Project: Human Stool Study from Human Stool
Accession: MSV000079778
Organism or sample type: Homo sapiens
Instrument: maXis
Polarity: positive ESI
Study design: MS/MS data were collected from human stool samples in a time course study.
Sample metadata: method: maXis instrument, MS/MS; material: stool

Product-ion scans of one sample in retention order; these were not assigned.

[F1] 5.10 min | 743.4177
{"data": [[111.045,0.44],[133.087,1.00],[141.055,0.27],[177.113,0.74],[217.122,0.38],[261.122,0.27],[287.148,0.45],[305.158,0.41],[362.954,0.27],[387.771,0.27],[393.209,0.59],[437.242,0.59],[481.260,0.37],[481.353,0.27],[525.288,0.40],[740.397,0.96],[741.404,0.43],[741.899,0.34]]}

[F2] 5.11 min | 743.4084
{"data": [[131.066,0.05],[133.087,0.20],[221.131,0.06],[247.115,0.06],[256.110,0.05],[347.162,0.06],[349.176,0.09],[393.219,0.08],[481.264,0.07],[482.254,0.07],[486.171,0.05],[563.870,0.05],[739.292,0.06],[740.397,0.13],[740.899,0.15],[741.394,0.08],[741.895,0.07],[743.404,1.00]]}

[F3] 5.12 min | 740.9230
{"data": [[111.041,0.49],[131.073,0.68],[133.086,0.46],[134.090,0.41],[136.079,0.50],[155.070,0.45],[161.088,0.38],[177.111,0.91],[195.091,0.36],[261.130,0.59],[331.171,0.45],[349.186,0.51],[419.227,0.36],[437.235,1.00],[447.198,0.53],[569.317,0.47],[595.184,0.36],[635.341,0.36]]}

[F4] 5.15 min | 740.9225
{"data": [[129.058,0.28],[131.074,0.29],[133.086,1.00],[155.070,0.33],[177.112,0.28],[181.096,0.26],[183.148,0.29],[263.139,0.30],[277.095,0.29],[283.178,0.26],[284.195,0.28],[287.147,0.47],[305.161,0.50],[393.205,0.44],[408.052,0.29],[413.175,0.27],[437.232,0.34],[481.259,0.30]]}

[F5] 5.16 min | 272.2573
{"data": [[95.092,0.10],[97.994,0.09],[103.057,0.09],[107.083,0.10],[109.063,0.09],[110.063,0.09],[115.966,0.08],[118.065,0.09],[119.085,0.08],[131.000,0.09],[132.049,0.09],[148.115,0.09],[161.985,0.08],[162.096,0.08],[164.994,0.09],[227.101,0.08],[242.258,0.08],[272.258,1.00]]}

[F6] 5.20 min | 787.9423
{"data": [[133.086,0.91],[283.167,0.94],[325.287,0.85],[349.141,0.78],[367.440,0.65],[468.171,0.74],[498.006,0.67],[526.264,0.71],[538.590,0.65],[553.191,0.70],[567.415,0.66],[595.695,0.66],[643.215,0.73],[648.691,0.65],[655.839,0.73],[669.095,0.70],[785.403,0.98],[786.441,1.00]]}

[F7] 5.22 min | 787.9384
{"data": [[144.077,0.19],[207.112,0.19],[243.128,0.20],[251.005,0.20],[283.177,0.21],[353.243,0.20],[395.231,0.20],[475.519,0.21],[481.263,0.29],[525.287,0.28],[650.668,0.22],[745.467,0.19],[775.123,0.21],[784.424,0.23],[784.930,0.21],[785.429,0.24],[786.169,0.21],[787.935,1.00]]}

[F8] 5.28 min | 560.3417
{"data": [[157.136,0.50],[166.087,0.22],[185.126,0.30],[236.042,0.13],[263.139,1.00],[264.144,0.46],[287.144,0.20],[349.173,0.21],[371.106,0.16],[378.155,0.14],[393.221,0.15],[398.403,0.14],[428.889,0.15],[433.747,0.14],[481.257,0.17],[489.740,0.14],[493.248,0.21],[527.954,0.15]]}

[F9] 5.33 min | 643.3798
{"data": [[127.085,0.21],[155.080,0.35],[172.077,0.14],[183.147,0.53],[184.155,0.22],[215.144,0.26],[217.171,0.15],[227.179,0.14],[229.152,0.37],[233.143,0.14],[245.182,0.20],[342.237,1.00],[359.172,0.14],[371.217,0.21],[399.205,0.16],[419.704,0.15],[484.296,0.15],[520.730,0.15]]}

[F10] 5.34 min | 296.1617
{"data": [[96.083,0.22],[110.061,0.55],[124.076,0.53],[125.083,0.26],[126.092,0.24],[136.076,0.50],[141.002,0.21],[164.072,0.37],[180.107,0.54],[211.122,0.56],[212.131,0.24],[225.139,0.50],[226.145,0.51],[269.131,0.24],[270.136,0.48],[271.148,0.38],[283.145,0.46],[285.160,1.00]]}

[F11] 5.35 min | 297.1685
{"data": [[110.062,0.22],[124.075,0.33],[126.093,0.24],[136.073,0.40],[164.074,0.33],[197.104,0.17],[211.122,0.77],[212.130,0.43],[225.139,0.37],[269.128,0.26],[270.132,0.32],[271.140,0.40],[272.142,0.17],[279.149,0.16],[283.141,0.43],[284.150,0.35],[285.156,1.00],[286.161,0.55]]}

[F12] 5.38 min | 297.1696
{"data": [[96.082,0.28],[110.061,0.32],[124.077,0.59],[126.092,0.42],[136.076,0.63],[164.070,0.60],[166.083,0.33],[179.092,0.29],[211.122,0.42],[212.129,0.44],[225.138,0.40],[265.133,0.25],[269.126,0.30],[270.133,0.45],[271.141,0.40],[283.139,0.36],[285.159,1.00],[286.159,0.21]]}

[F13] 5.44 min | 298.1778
{"data": [[126.093,0.44],[136.076,0.41],[152.069,0.39],[160.076,0.24],[166.087,0.59],[171.044,0.21],[178.085,0.38],[180.103,0.49],[198.117,0.22],[211.131,0.28],[212.134,0.23],[224.138,0.26],[225.139,0.82],[226.145,0.24],[252.133,0.24],[272.150,0.38],[285.160,1.00],[286.164,0.22]]}

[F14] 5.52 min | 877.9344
{"data": [[130.062,0.29],[204.119,0.26],[228.136,0.29],[229.118,0.57],[246.149,0.29],[256.147,0.24],[300.153,0.32],[315.149,0.38],[399.220,0.40],[412.198,0.54],[414.199,0.26],[417.141,0.25],[529.277,1.00],[530.272,0.47],[586.244,0.32],[682.303,0.27],[699.327,0.49],[799.391,0.33]]}

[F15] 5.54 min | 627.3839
{"data": [[183.149,0.19],[184.107,0.32],[200.139,0.29],[229.154,0.77],[230.151,0.18],[238.117,0.15],[255.144,0.16],[272.175,1.00],[273.179,0.19],[300.168,0.52],[301.151,0.16],[303.186,0.17],[329.157,0.21],[344.171,0.27],[399.238,0.25],[468.246,0.68],[469.257,0.26],[593.327,0.23]]}

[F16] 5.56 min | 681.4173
{"data": [[129.099,0.15],[159.088,0.15],[169.133,1.00],[183.150,0.31],[197.127,0.74],[198.132,0.24],[211.144,0.19],[310.209,0.14],[342.231,0.17],[367.239,0.19],[376.732,0.14],[393.210,0.16],[412.750,0.24],[417.703,0.12],[425.236,0.13],[494.122,0.16],[559.321,0.13],[575.563,0.13]]}

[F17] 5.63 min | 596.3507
{"data": [[129.108,0.13],[180.095,0.26],[211.147,0.20],[234.077,0.14],[300.168,0.15],[303.900,0.15],[344.167,0.15],[345.181,0.67],[346.182,0.17],[390.728,0.14],[421.009,0.16],[469.258,0.16],[469.818,0.15],[470.268,1.00],[471.274,0.21],[527.430,0.14],[534.269,0.14],[596.345,0.22]]}

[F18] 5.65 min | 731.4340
{"data": [[183.151,0.09],[199.179,0.42],[211.144,0.06],[227.175,0.75],[228.180,0.14],[243.136,0.27],[263.138,1.00],[264.141,0.25],[322.178,0.06],[356.218,0.96],[357.223,0.27],[358.212,0.06],[376.221,0.13],[377.231,0.09],[441.308,0.22],[469.300,0.30],[470.308,0.07],[731.423,0.08]]}

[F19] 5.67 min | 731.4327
{"data": [[197.128,0.06],[199.181,0.35],[211.144,0.06],[215.140,0.09],[227.175,0.61],[228.178,0.10],[243.134,0.19],[244.135,0.05],[263.139,1.00],[264.142,0.22],[267.236,0.05],[356.217,0.57],[357.220,0.13],[376.221,0.12],[442.303,0.04],[469.300,0.16],[470.304,0.07],[731.429,0.10]]}

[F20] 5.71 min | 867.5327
{"data": [[169.131,0.21],[197.124,0.30],[245.128,0.13],[296.194,0.39],[342.192,0.14],[367.271,0.15],[393.258,0.12],[395.261,0.17],[396.267,0.13],[460.911,0.11],[473.273,1.00],[474.278,0.39],[475.285,0.25],[514.242,0.11],[587.745,0.12],[679.111,0.12],[797.684,0.11],[867.536,0.57]]}

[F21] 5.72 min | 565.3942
{"data": [[120.083,0.03],[124.079,0.05],[133.088,0.05],[158.092,0.09],[175.121,0.06],[227.143,0.05],[237.101,0.04],[240.128,0.04],[256.120,0.03],[273.056,0.03],[337.255,0.04],[403.166,0.03],[437.198,0.03],[474.123,0.03],[494.337,0.10],[535.728,0.03],[547.397,0.04],[565.393,1.00]]}

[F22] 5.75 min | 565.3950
{"data": [[102.065,0.10],[110.062,0.11],[157.131,0.11],[158.097,0.12],[159.096,0.12],[166.091,0.10],[175.122,0.11],[261.086,0.12],[278.108,0.11],[279.010,0.10],[318.158,0.11],[332.009,0.10],[400.167,0.10],[402.963,0.10],[404.001,0.10],[431.676,0.10],[563.355,0.17],[565.396,1.00]]}

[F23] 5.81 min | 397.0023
{"data": [[116.091,0.13],[140.899,0.12],[169.067,0.22],[185.115,0.12],[204.031,1.00],[205.032,0.14],[206.028,0.29],[212.156,0.11],[220.028,0.50],[243.084,0.12],[267.991,0.17],[268.991,0.16],[295.196,0.12],[315.230,0.12],[331.218,0.15],[339.224,0.20],[357.155,0.14],[396.999,0.18]]}

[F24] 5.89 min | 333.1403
{"data": [[105.993,0.16],[136.074,0.28],[160.075,0.15],[162.058,0.28],[169.090,0.15],[188.068,0.49],[200.105,0.16],[214.083,0.28],[227.114,0.34],[228.100,0.66],[237.095,0.15],[255.113,0.32],[256.095,1.00],[257.094,0.20],[284.086,0.16],[287.138,0.23],[313.151,0.17],[316.112,0.18]]}

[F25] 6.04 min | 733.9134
{"data": [[150.056,0.14],[169.133,0.26],[197.128,0.41],[199.108,0.53],[227.102,1.00],[229.111,0.14],[245.131,0.18],[263.141,0.26],[296.195,0.33],[297.199,0.16],[340.188,0.23],[342.179,0.23],[367.273,0.14],[395.265,0.30],[455.263,0.23],[489.234,0.34],[490.238,0.14],[583.320,0.37]]}

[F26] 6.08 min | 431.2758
{"data": [[96.046,0.10],[117.880,0.11],[135.120,0.10],[161.133,0.13],[179.014,0.11],[201.116,0.10],[241.194,0.11],[261.196,0.10],[273.221,0.14],[288.148,0.10],[315.096,0.10],[350.058,0.12],[413.261,0.11],[414.266,0.17],[414.342,0.45],[415.337,0.12],[426.246,0.10],[431.277,1.00]]}

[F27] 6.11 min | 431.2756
{"data": [[93.069,0.13],[96.051,0.15],[154.173,0.16],[175.083,0.14],[175.117,0.14],[183.020,0.13],[237.100,0.14],[254.762,0.13],[261.157,0.13],[273.220,0.23],[275.073,0.14],[295.045,0.13],[304.142,0.14],[345.218,0.17],[414.327,0.22],[415.338,0.20],[429.260,0.42],[431.275,1.00]]}

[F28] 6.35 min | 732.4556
{"data": [[102.070,0.22],[117.095,0.11],[124.086,0.43],[133.090,1.00],[134.093,0.12],[144.083,0.24],[146.097,0.34],[147.102,0.14],[155.104,0.09],[166.097,0.14],[175.098,0.10],[177.117,0.50],[188.106,0.11],[199.130,0.14],[200.130,0.15],[219.129,0.09],[221.141,0.09],[551.713,0.10]]}

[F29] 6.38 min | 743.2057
{"data": [[102.070,0.38],[117.097,0.23],[124.083,0.54],[131.072,0.21],[133.088,1.00],[137.063,0.23],[144.077,0.25],[146.098,0.32],[168.108,0.25],[175.096,0.23],[177.115,0.59],[199.103,0.33],[199.122,0.34],[221.144,0.21],[297.129,0.27],[583.263,0.55],[584.277,0.20],[616.223,0.20]]}

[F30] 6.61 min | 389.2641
{"data": [[133.100,0.31],[145.098,0.24],[147.116,0.22],[157.100,0.31],[159.115,0.31],[183.115,0.30],[185.131,0.23],[197.130,0.30],[209.130,0.23],[225.160,0.21],[227.140,0.30],[229.155,0.23],[235.144,0.20],[317.221,0.31],[335.234,1.00],[336.234,0.23],[353.244,0.84],[371.252,0.29]]}
